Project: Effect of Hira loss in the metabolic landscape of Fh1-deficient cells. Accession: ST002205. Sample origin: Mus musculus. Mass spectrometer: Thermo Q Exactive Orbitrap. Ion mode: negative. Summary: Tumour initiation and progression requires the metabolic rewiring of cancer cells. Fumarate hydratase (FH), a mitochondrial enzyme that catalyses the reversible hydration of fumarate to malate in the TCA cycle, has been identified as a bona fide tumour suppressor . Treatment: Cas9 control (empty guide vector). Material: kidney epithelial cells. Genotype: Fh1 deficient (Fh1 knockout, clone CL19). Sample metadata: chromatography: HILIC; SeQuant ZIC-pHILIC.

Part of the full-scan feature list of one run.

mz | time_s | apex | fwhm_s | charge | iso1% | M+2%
146.065 | 586 | 2.0e7 | 13 | 1 | 2 | 1
127.052 | 586 | 1.7e7 | 11 | 1 | 5 | -
128.036 | 586 | 8.7e6 | 13 | - | - | -
291.132 | 586 | 4.3e6 | 14 | 1 | 13 | 1
125.036 | 586 | 1.9e6 | 13 | - | - | -
167.044 | 586 | 1.5e6 | 15 | 1 | 5 | -
166.055 | 588 | 9.9e6 | 5 | - | - | -
129.092 | 588 | 1.1e6 | 190 | - | - | -
157.124 | 589 | 2.2e6 | 15 | - | - | -
487.179 | 591 | 2.5e6 | 10 | 1 | 22 | 7
154.062 | 593 | 6.7e6 | 31 | - | - | -
131.046 | 593 | 5.6e6 | 12 | 1 | 4 | -
341.110 | 593 | 1.7e6 | 12 | 1 | 15 | -
157.124 | 594 | 2.0e6 | 5 | - | - | -
121.030 | 595 | 1.0e6 | 52 | - | - | -
166.055 | 600 | 1.1e7 | 34 | - | - | -
94.981 | 600 | 4.2e6 | 13 | - | - | -
101.061 | 601 | 2.3e6 | 24 | - | - | -
74.024 | 604 | 1.1e6 | 3 | - | - | -
140.072 | 605 | 3.2e6 | 115 | - | - | -
172.958 | 605 | 2.7e6 | 13 | - | - | -
118.051 | 605 | 1.6e6 | 15 | 1 | 5 | 6
249.056 | 607 | 1.9e6 | 10 | 1 | 7 | 4
184.062 | 607 | 1.3e6 | 185 | 1 | 9 | -
104.035 | 608 | 3.0e7 | 3 | - | - | -
94.981 | 608 | 5.2e6 | 44 | - | - | -
170.997 | 608 | 4.7e6 | 27 | 1 | 4 | 4
139.007 | 608 | 4.7e6 | 28 | 1 | 3 | -
238.109 | 609 | 1.2e6 | 82 | 1 | 12 | -
72.009 | 609 | 1.1e6 | 6 | - | - | -
173.046 | 609 | 1.1e6 | 40 | 1 | 11 | -
74.025 | 610 | 4.1e6 | 10 | 1 | 3 | -
147.030 | 610 | 2.2e6 | 117 | - | - | -
91.022 | 610 | 1.9e6 | 68 | - | - | -
157.124 | 611 | 2.0e6 | 23 | - | - | -
96.970 | 611 | 1.0e6 | 26 | - | - | -
104.035 | 612 | 5.9e7 | 9 | 1 | 3 | 1
231.060 | 612 | 1.1e6 | 8 | - | - | -
121.030 | 612 | 1.0e6 | 393 | - | - | -
278.001 | 613 | 9.9e6 | 12 | - | - | -
157.051 | 613 | 1.5e6 | 30 | - | - | -
346.057 | 622 | 1.6e6 | 15 | 1 | 15 | -
102.056 | 622 | 9.9e5 | 9 | - | - | -
306.077 | 624 | 1.1e8 | 22 | 1 | 11 | 4
214.049 | 624 | 1.2e7 | 10 | 1 | 5 | 1
143.108 | 624 | 1.8e6 | 22 | - | - | -
521.134 | 624 | 1.6e6 | 10 | 1 | 23 | 2
152.535 | 624 | 1.3e6 | 15 | 2 | 13 | -
101.061 | 625 | 2.2e6 | 25 | - | - | -
157.124 | 625 | 2.1e6 | 24 | - | - | -
662.104 | 626 | 3.0e6 | 17 | 1 | 25 | 6
613.162 | 626 | 1.7e6 | 15 | 1 | 24 | 9
218.067 | 626 | 1.3e6 | 12 | 1 | 12 | -
540.055 | 626 | 1.1e6 | 16 | 1 | 23 | -
146.046 | 629 | 8.0e7 | 10 | 1 | 6 | 1
128.036 | 629 | 6.5e6 | 12 | 1 | 5 | -
102.056 | 629 | 2.4e6 | 10 | 1 | 6 | -
87.045 | 630 | 1.1e6 | 277 | - | - | -
93.035 | 632 | 1.2e6 | 7 | - | - | -
231.063 | 637 | 1.6e7 | 9 | 1 | 9 | 1
143.108 | 639 | 1.8e6 | 41 | - | - | -
302.100 | 640 | 1.9e6 | 10 | 1 | 12 | -
132.030 | 641 | 1.9e6 | 3 | - | - | -
261.073 | 642 | 1.9e7 | 9 | 1 | 11 | 1
101.061 | 644 | 2.2e6 | 6 | - | - | -
101.061 | 648 | 2.1e6 | 6 | - | - | -
132.030 | 649 | 2.5e7 | 13 | 1 | 4 | 1
96.970 | 649 | 4.3e6 | 6 | - | - | -
209.013 | 651 | 1.1e6 | 8 | 1 | 7 | 5
273.039 | 652 | 1.9e6 | 9 | 1 | 7 | -
96.970 | 656 | 8.1e6 | 7 | - | - | -
174.041 | 656 | 1.3e6 | 9 | 1 | 7 | -
78.959 | 657 | 1.0e6 | 9 | - | - | -
182.059 | 659 | 5.9e6 | 23 | 1 | 5 | -
243.099 | 659 | 1.2e6 | 9 | 1 | 10 | -
244.060 | 660 | 8.7e6 | 23 | - | - | -
101.061 | 667 | 2.1e6 | 8 | - | - | -
146.046 | 669 | 2.9e6 | 21 | - | - | -
171.007 | 669 | 2.2e6 | 3 | - | - | -
112.041 | 669 | 2.0e6 | 13 | 1 | 4 | -
382.101 | 669 | 1.9e6 | 9 | 1 | 15 | 4
190.018 | 669 | 1.3e6 | 10 | - | - | -
154.062 | 669 | 1.0e6 | 16 | 1 | 8 | -
145.062 | 670 | 1.8e6 | 14 | 1 | 6 | -
367.106 | 671 | 1.7e7 | 8 | 1 | 13 | 3
366.110 | 671 | 4.2e6 | 8 | - | - | -
359.120 | 671 | 3.5e6 | 8 | 1 | 13 | 4
215.033 | 671 | 3.0e6 | 10 | 1 | 6 | 36
283.030 | 671 | 2.9e6 | 8 | 1 | 4 | 4
361.008 | 671 | 2.7e6 | 10 | 1 | 15 | 6
179.056 | 673 | 4.1e7 | 9 | 1 | 7 | 1
139.007 | 673 | 3.9e6 | 48 | 1 | 4 | 4
277.034 | 673 | 1.0e6 | 9 | - | - | -
171.007 | 674 | 1.4e7 | 8 | 1 | 3 | -
229.083 | 674 | 3.5e6 | 9 | 1 | 10 | 4
175.025 | 674 | 1.9e6 | 9 | 1 | 6 | -
248.984 | 674 | 1.2e6 | 8 | - | - | -
203.068 | 676 | 2.4e6 | 12 | 1 | 8 | -
233.078 | 677 | 2.2e6 | 12 | 1 | 9 | -
239.017 | 678 | 3.0e6 | 10 | 1 | 6 | 10
258.039 | 679 | 5.7e6 | 8 | 1 | 7 | 2
117.020 | 681 | 5.6e7 | 9 | 1 | 4 | 1
73.029 | 681 | 2.4e6 | 8 | 1 | 3 | -
101.061 | 682 | 2.2e6 | 14 | - | - | -
147.030 | 684 | 8.2e6 | 8 | 1 | 6 | 1
129.020 | 685 | 1.3e6 | 8 | 1 | 5 | -
324.946 | 686 | 1.9e6 | 7 | - | - | -
168.991 | 688 | 4.5e6 | 9 | 1 | 3 | -
246.969 | 688 | 2.7e6 | 7 | - | - | -
476.076 | 688 | 1.2e6 | 6 | 1 | 15 | -
338.989 | 689 | 2.8e6 | 7 | 1 | 8 | 3
93.035 | 689 | 1.1e6 | 43 | - | - | -
101.024 | 690 | 2.3e6 | 5 | - | - | -
194.997 | 691 | 5.3e6 | 8 | 1 | 5 | 4
78.959 | 691 | 1.0e6 | 7 | - | - | -
606.076 | 692 | 3.2e7 | 8 | 1 | 19 | 5
210.029 | 692 | 4.4e6 | 9 | 1 | 4 | -
302.534 | 692 | 1.0e6 | 8 | 2 | 23 | -
145.014 | 696 | 1.6e7 | 10 | 1 | 5 | 1
101.024 | 696 | 4.2e6 | 8 | 1 | 4 | -
613.141 | 697 | 1.0e6 | 8 | 1 | 28 | -
101.061 | 701 | 2.1e6 | 10 | - | - | -
229.012 | 701 | 1.3e6 | 14 | 1 | 5 | -
333.060 | 703 | 4.8e7 | 10 | 1 | 10 | 3
166.055 | 706 | 6.1e6 | 12 | - | - | -
191.020 | 706 | 2.6e6 | 67 | 1 | 6 | -
194.906 | 706 | 2.0e6 | 12 | - | - | -
219.063 | 706 | 1.8e6 | 5 | - | - | -
172.958 | 706 | 1.8e6 | 13 | - | - | -
170.997 | 707 | 3.5e6 | 50 | 1 | 3 | 4
259.023 | 707 | 2.2e6 | 7 | 1 | 6 | -
93.035 | 708 | 1.1e6 | 10 | - | - | -
176.936 | 710 | 5.9e6 | 7 | - | - | -
426.023 | 710 | 2.5e6 | 20 | 1 | 13 | -
96.960 | 710 | 2.1e6 | 3 | - | - | -
157.124 | 711 | 2.0e6 | 76 | - | - | -
96.970 | 712 | 6.4e7 | 5 | - | - | -
308.058 | 714 | 1.3e6 | 28 | 1 | 9 | 7
194.947 | 715 | 4.6e7 | 24 | 1 | 0 | 2
176.936 | 715 | 2.6e7 | 15 | - | - | -
292.924 | 715 | 1.1e7 | 28 | - | - | -
174.947 | 715 | 3.4e6 | 34 | - | - | -
254.914 | 715 | 2.0e6 | 20 | - | - | -
96.970 | 717 | 7.5e7 | 8 | 1 | 0 | 1
78.959 | 717 | 9.0e6 | 22 | - | - | -
71.014 | 717 | 3.5e6 | 3 | - | - | -
101.061 | 717 | 2.1e6 | 10 | - | - | -
414.847 | 717 | 2.0e6 | 22 | 1 | 5 | -
334.880 | 717 | 1.3e6 | 28 | - | - | -
512.824 | 718 | 2.6e6 | 25 | - | - | -
390.901 | 718 | 1.4e6 | 29 | - | - | -
115.004 | 720 | 1.6e8 | 9 | 1 | 4 | 1
71.014 | 720 | 1.3e7 | 8 | 1 | 4 | -
212.981 | 720 | 2.3e6 | 9 | 1 | 4 | -
89.024 | 720 | 1.2e6 | 335 | - | - | -
96.970 | 721 | 7.0e7 | 5 | 1 | 0 | -
133.014 | 721 | 3.2e7 | 12 | 1 | 5 | 1
259.023 | 722 | 1.1e6 | 21 | - | - | -
96.970 | 727 | 6.0e7 | 9 | - | - | -
101.061 | 728 | 2.2e6 | 7 | - | - | -
143.108 | 729 | 1.8e6 | 142 | - | - | -
152.987 | 730 | 2.6e6 | 8 | 1 | 3 | 5
157.124 | 732 | 2.0e6 | 10 | - | - | -
93.035 | 732 | 1.0e6 | 5 | - | - | -
91.022 | 733 | 1.8e6 | 9 | - | - | -
96.970 | 734 | 4.4e7 | 6 | - | - | -
168.991 | 734 | 9.7e6 | 8 | 1 | 3 | -
266.968 | 734 | 2.6e6 | 9 | 1 | 4 | 3
139.007 | 737 | 2.0e6 | 24 | - | - | -
289.116 | 740 | 1.0e7 | 8 | 1 | 11 | 1
387.093 | 741 | 1.4e6 | 8 | 1 | 10 | -
565.049 | 742 | 1.2e7 | 9 | 1 | 16 | 5
402.996 | 742 | 1.4e6 | 10 | 1 | 12 | -
93.035 | 743 | 1.0e6 | 10 | - | - | -
139.007 | 746 | 2.4e6 | 44 | 1 | 3 | -
101.061 | 746 | 2.1e6 | 14 | - | - | -
175.036 | 746 | 1.7e6 | 5 | 1 | 9 | -
132.030 | 748 | 1.0e6 | 9 | 1 | 4 | -
170.997 | 750 | 2.3e6 | 38 | - | - | -
101.061 | 753 | 2.0e6 | 6 | - | - | -
93.035 | 753 | 1.0e6 | 22 | - | - | -
196.895 | 754 | 5.0e6 | 64 | - | - | -
96.970 | 755 | 2.5e7 | 24 | - | - | -
259.023 | 757 | 3.5e6 | 9 | 1 | 7 | 2
157.124 | 757 | 1.9e6 | 41 | - | - | -
357.000 | 757 | 1.2e6 | 8 | 1 | 7 | -
168.981 | 762 | 1.6e6 | 9 | 1 | 3 | 4
505.990 | 763 | 5.1e6 | 21 | 1 | 11 | 3
184.986 | 764 | 2.5e6 | 9 | 1 | 3 | -
78.959 | 765 | 2.3e6 | 7 | - | - | -
166.055 | 770 | 4.6e6 | 15 | - | - | -
101.061 | 772 | 2.1e6 | 13 | - | - | -
180.982 | 772 | 1.1e6 | 21 | 1 | 4 | -
236.024 | 778 | 7.4e6 | 8 | 1 | 7 | 4
94.981 | 779 | 3.1e6 | 132 | - | - | -
96.970 | 781 | 1.6e7 | 11 | - | - | -
138.971 | 781 | 4.6e6 | 8 | 1 | 2 | 5
194.937 | 785 | 3.8e6 | 68 | - | - | -
96.960 | 786 | 1.5e7 | 5 | - | - | -
254.904 | 788 | 1.1e6 | 25 | - | - | -
194.928 | 790 | 3.0e7 | 9 | 1 | 0 | 9
96.960 | 790 | 1.9e7 | 18 | - | - | -
166.055 | 790 | 4.6e6 | 12 | - | - | -
101.061 | 790 | 2.1e6 | 28 | - | - | -
264.943 | 791 | 3.8e6 | 8 | 1 | 3 | 5
157.124 | 791 | 1.9e6 | 6 | - | - | -
174.938 | 791 | 1.8e6 | 22 | - | - | -
166.975 | 792 | 1.7e6 | 9 | 1 | 4 | -
91.022 | 794 | 1.9e6 | 263 | - | - | -
173.009 | 794 | 1.7e6 | 9 | 1 | 6 | -
78.959 | 796 | 1.8e6 | 22 | - | - | -
154.966 | 799 | 1.0e6 | 13 | - | - | -
157.124 | 802 | 1.8e6 | 22 | - | - | -
101.061 | 806 | 2.0e6 | 11 | - | - | -
101.061 | 817 | 2.1e6 | 5 | - | - | -
482.962 | 817 | 1.2e6 | 27 | - | - | -
166.055 | 818 | 4.2e6 | 18 | - | - | -
139.007 | 818 | 2.3e6 | 19 | - | - | -
78.959 | 818 | 1.2e6 | 21 | - | - | -
170.997 | 826 | 2.4e6 | 40 | - | - | -
139.007 | 827 | 2.4e6 | 25 | - | - | -
254.914 | 827 | 2.1e6 | 99 | - | - | -
157.124 | 827 | 1.9e6 | 33 | - | - | -
101.061 | 833 | 2.0e6 | 11 | - | - | -
422.089 | 834 | 5.4e6 | 8 | 1 | 17 | 4
196.895 | 835 | 5.6e6 | 85 | - | - | -
170.997 | 835 | 2.4e6 | 13 | - | - | -
101.061 | 840 | 2.0e6 | 7 | - | - | -
579.029 | 847 | 1.2e7 | 9 | 1 | 17 | 5
139.007 | 848 | 2.1e6 | 5 | - | - | -
166.055 | 851 | 4.4e6 | 58 | - | - | -
237.008 | 852 | 1.3e6 | 9 | 1 | 7 | 5
101.061 | 855 | 2.1e6 | 18 | - | - | -
96.960 | 855 | 1.9e6 | 26 | - | - | -
157.124 | 855 | 1.9e6 | 16 | - | - | -
139.007 | 859 | 2.5e6 | 14 | - | - | -
96.970 | 864 | 7.2e6 | 11 | - | - | -
157.124 | 868 | 1.9e6 | 71 | - | - | -
101.061 | 869 | 2.2e6 | 8 | - | - | -
274.873 | 869 | 1.4e6 | 70 | - | - | -
93.035 | 869 | 1.1e6 | 27 | - | - | -
96.970 | 871 | 6.8e6 | 28 | - | - | -
170.997 | 871 | 2.3e6 | 136 | - | - | -
139.007 | 874 | 2.4e6 | 14 | - | - | -
101.061 | 876 | 2.0e6 | 8 | - | - | -
93.035 | 878 | 1.0e6 | 6 | - | - | -
145.098 | 882 | 1.4e6 | 14 | 1 | 7 | -
225.008 | 885 | 1.1e6 | 9 | 1 | 6 | 4
101.061 | 888 | 2.1e6 | 9 | - | - | -
139.007 | 892 | 2.5e6 | 11 | - | - | -
194.906 | 893 | 4.5e6 | 130 | - | - | -
116.929 | 894 | 1.3e6 | 149 | - | - | -
173.105 | 902 | 3.7e6 | 13 | 1 | 7 | -
101.061 | 902 | 2.0e6 | 6 | - | - | -
210.992 | 908 | 1.5e6 | 8 | 1 | 5 | 5
112.937 | 909 | 2.2e6 | 8 | - | - | -
101.061 | 910 | 2.0e6 | 7 | - | - | -
96.970 | 917 | 4.9e6 | 41 | - | - | -
101.061 | 917 | 2.0e6 | 9 | - | - | -
166.055 | 918 | 4.3e6 | 110 | - | - | -
196.976 | 921 | 8.3e6 | 9 | 1 | 4 | 4
252.925 | 922 | 1.6e6 | 101 | - | - | -
139.007 | 928 | 2.7e6 | 43 | - | - | -
234.914 | 928 | 1.0e6 | 99 | - | - | -
93.035 | 930 | 1.0e6 | 18 | - | - | -
94.981 | 931 | 3.4e6 | 94 | - | - | -
89.024 | 931 | 1.2e6 | 57 | - | - | -
143.108 | 932 | 1.7e6 | 183 | - | - | -
101.061 | 934 | 2.0e6 | 9 | - | - | -
192.023 | 935 | 1.1e6 | 122 | - | - | -
191.020 | 940 | 1.6e7 | 124 | - | - | -
93.035 | 947 | 1.0e6 | 13 | - | - | -
101.061 | 948 | 2.0e6 | 11 | - | - | -
94.981 | 952 | 3.6e6 | 18 | - | - | -
238.892 | 962 | 1.4e6 | 14 | - | - | -
101.061 | 964 | 2.0e6 | 28 | - | - | -
93.035 | 970 | 1.1e6 | 22 | - | - | -
318.859 | 972 | 1.6e6 | 12 | - | - | -
94.981 | 976 | 3.7e6 | 15 | - | - | -
96.970 | 976 | 3.3e6 | 9 | - | - | -
93.035 | 978 | 1.0e6 | 8 | - | - | -
94.981 | 984 | 4.1e6 | 8 | - | - | -
101.061 | 985 | 1.9e6 | 14 | - | - | -
96.970 | 986 | 3.0e6 | 5 | - | - | -
94.981 | 989 | 4.3e6 | 5 | 1 | 1 | 3
172.958 | 989 | 2.5e6 | 24 | - | - | -
100.986 | 991 | 9.9e5 | 33 | - | - | -
100.986 | 997 | 6.7e6 | 5 | - | - | -
101.061 | 998 | 2.0e6 | 28 | - | - | -
166.958 | 1001 | 2.1e7 | 5 | - | - | -
100.986 | 1003 | 4.2e7 | 5 | - | - | -
100.986 | 1006 | 5.9e7 | 9 | - | - | -
453.851 | 1006 | 2.6e6 | 11 | - | - | -
246.943 | 1006 | 2.4e6 | 15 | - | - | -
96.988 | 1006 | 2.0e6 | 17 | - | - | -
145.984 | 1006 | 1.9e6 | 16 | - | - | -
270.943 | 1006 | 1.4e6 | 14 | - | - | -
294.904 | 1007 | 7.7e7 | 14 | 1 | 3 | 2
188.940 | 1007 | 6.5e7 | 17 | 1 | 2 | 1
166.958 | 1007 | 3.7e7 | 9 | 1 | 3 | 1
184.968 | 1007 | 3.1e7 | 17 | 1 | 3 | 1
506.834 | 1007 | 2.5e7 | 13 | - | - | -
268.925 | 1007 | 2.2e7 | 15 | 1 | 4 | 2
140.978 | 1007 | 1.7e7 | 9 | - | - | -
144.976 | 1007 | 1.5e7 | 16 | 1 | 3 | 2
484.852 | 1007 | 6.3e6 | 14 | 1 | 7 | 4
378.887 | 1007 | 3.5e6 | 14 | 1 | 4 | -
314.901 | 1007 | 3.0e6 | 10 | - | - | -
738.758 | 1007 | 3.0e6 | 9 | 1 | 13 | -
401.371 | 1007 | 2.9e6 | 11 | - | - | -
389.878 | 1007 | 1.9e6 | 10 | - | - | -
356.905 | 1007 | 1.5e6 | 15 | - | - | -
310.936 | 1007 | 1.4e6 | 11 | - | - | -
601.808 | 1007 | 1.2e6 | 10 | - | - | -
666.282 | 1007 | 1.2e6 | 9 | - | - | -
526.828 | 1007 | 1.1e6 | 9 | - | - | -
228.932 | 1009 | 1.3e8 | 15 | 1 | 3 | 1
400.869 | 1009 | 9.8e7 | 13 | 1 | 5 | 2
334.897 | 1009 | 8.1e7 | 14 | 1 | 3 | 2
122.968 | 1009 | 4.6e7 | 18 | - | - | -
440.862 | 1009 | 3.3e7 | 13 | 1 | 5 | 3
347.887 | 1009 | 3.1e7 | 11 | 1 | 4 | -
367.883 | 1009 | 3.0e7 | 11 | 1 | 4 | -
612.798 | 1009 | 2.5e7 | 11 | 1 | 9 | 4
206.950 | 1009 | 2.3e7 | 17 | 1 | 3 | 2
312.915 | 1009 | 2.2e7 | 14 | 1 | 4 | 2
546.826 | 1009 | 1.3e7 | 11 | 1 | 7 | 4
824.727 | 1009 | 1.2e7 | 11 | 1 | 10 | 6
80.012 | 1009 | 9.5e6 | 17 | 1 | 2 | -
718.763 | 1009 | 9.3e6 | 9 | 1 | 12 | 3
272.922 | 1009 | 9.1e6 | 15 | 1 | 4 | -
559.816 | 1009 | 7.1e6 | 9 | 1 | 10 | -
665.781 | 1009 | 7.0e6 | 9 | 1 | 10 | -
632.794 | 1009 | 5.1e6 | 9 | 1 | 13 | -
685.776 | 1009 | 4.3e6 | 9 | 1 | 12 | -
652.791 | 1009 | 3.2e6 | 11 | 1 | 13 | 48
348.388 | 1009 | 3.1e6 | 11 | 2 | 45 | -
771.745 | 1009 | 2.8e6 | 9 | 1 | 15 | -
368.385 | 1009 | 2.8e6 | 11 | 2 | 46 | -
791.740 | 1009 | 2.1e6 | 8 | - | - | -
613.300 | 1009 | 1.5e6 | 9 | - | - | -
590.816 | 1009 | 1.5e6 | 11 | - | - | -
844.723 | 1009 | 1.4e6 | 9 | - | - | -
758.754 | 1009 | 1.3e6 | 11 | - | - | -
802.744 | 1009 | 1.2e6 | 9 | - | - | -
633.295 | 1009 | 1.1e6 | 8 | 2 | 60 | -
165.974 | 1009 | 1.1e6 | 15 | - | - | -
162.960 | 1010 | 1.3e8 | 17 | 1 | 1 | 1
293.920 | 1010 | 5.7e6 | 11 | 1 | 11 | -
187.956 | 1010 | 5.7e6 | 13 | - | - | -
359.892 | 1010 | 5.3e6 | 11 | 1 | 3 | -
253.928 | 1010 | 5.1e6 | 13 | 1 | 3 | -
171.961 | 1010 | 4.3e6 | 14 | - | - | -
399.885 | 1010 | 3.6e6 | 11 | 1 | 10 | -
579.811 | 1010 | 3.4e6 | 10 | 1 | 13 | -
277.925 | 1010 | 3.3e6 | 11 | - | - | -
190.955 | 1010 | 3.0e6 | 16 | - | - | -
227.948 | 1010 | 2.9e6 | 11 | - | - | -
256.927 | 1010 | 2.8e6 | 15 | - | - | -
343.897 | 1010 | 2.3e6 | 11 | - | - | -
296.920 | 1010 | 2.2e6 | 13 | - | - | -
465.857 | 1010 | 1.7e6 | 10 | - | - | -
204.971 | 1010 | 1.6e6 | 15 | - | - | -
362.892 | 1010 | 1.5e6 | 13 | - | - | -
402.885 | 1010 | 1.4e6 | 13 | - | - | -
468.857 | 1010 | 1.2e6 | 13 | - | - | -
449.862 | 1010 | 1.1e6 | 9 | - | - | -
696.778 | 1010 | 1.1e6 | 9 | - | - | -
560.318 | 1010 | 1.1e6 | 9 | 2 | 70 | -
81.991 | 1010 | 1.0e6 | 13 | - | - | -
124.002 | 1010 | 1.0e6 | 20 | - | - | -
202.953 | 1011 | 2.7e6 | 16 | - | - | -
147.963 | 1011 | 1.8e6 | 15 | - | - | -
507.837 | 1011 | 1.3e6 | 13 | 1 | 51 | -
376.908 | 1011 | 1.0e6 | 14 | - | - | -
100.986 | 1013 | 5.1e7 | 8 | 1 | 1 | 1
138.942 | 1013 | 1.9e6 | 3 | - | - | -
620.785 | 1013 | 1.5e6 | 6 | - | - | -
673.767 | 1013 | 1.3e6 | 6 | - | - | -
408.856 | 1014 | 5.9e6 | 7 | 1 | 11 | -
375.870 | 1014 | 4.4e6 | 8 | 1 | 9 | -
116.960 | 1014 | 3.3e6 | 3 | - | - | -
840.701 | 1014 | 2.0e6 | 7 | 1 | 12 | 13
567.803 | 1014 | 1.3e6 | 6 | - | - | -
456.836 | 1015 | 7.2e6 | 8 | 1 | 5 | 6
522.808 | 1015 | 5.7e6 | 7 | 1 | 7 | 10
355.874 | 1015 | 5.2e6 | 6 | 1 | 11 | -
628.772 | 1015 | 4.8e6 | 7 | 1 | 12 | 8
562.800 | 1015 | 3.0e6 | 8 | 1 | 8 | 10
95.986 | 1015 | 2.6e6 | 3 | - | - | -
500.826 | 1015 | 2.3e6 | 7 | - | - | -
734.737 | 1015 | 2.1e6 | 6 | 1 | 12 | -
856.676 | 1015 | 1.1e6 | 6 | - | - | -
416.843 | 1017 | 1.8e7 | 7 | 1 | 5 | 5
350.871 | 1017 | 1.7e7 | 8 | 1 | 4 | 7
72.969 | 1017 | 2.4e6 | 5 | - | - | -
363.861 | 1017 | 2.1e6 | 6 | 1 | 16 | -
644.746 | 1017 | 2.1e6 | 6 | - | - | -
328.889 | 1017 | 1.3e6 | 10 | - | - | -
394.861 | 1017 | 1.3e6 | 8 | - | - | -
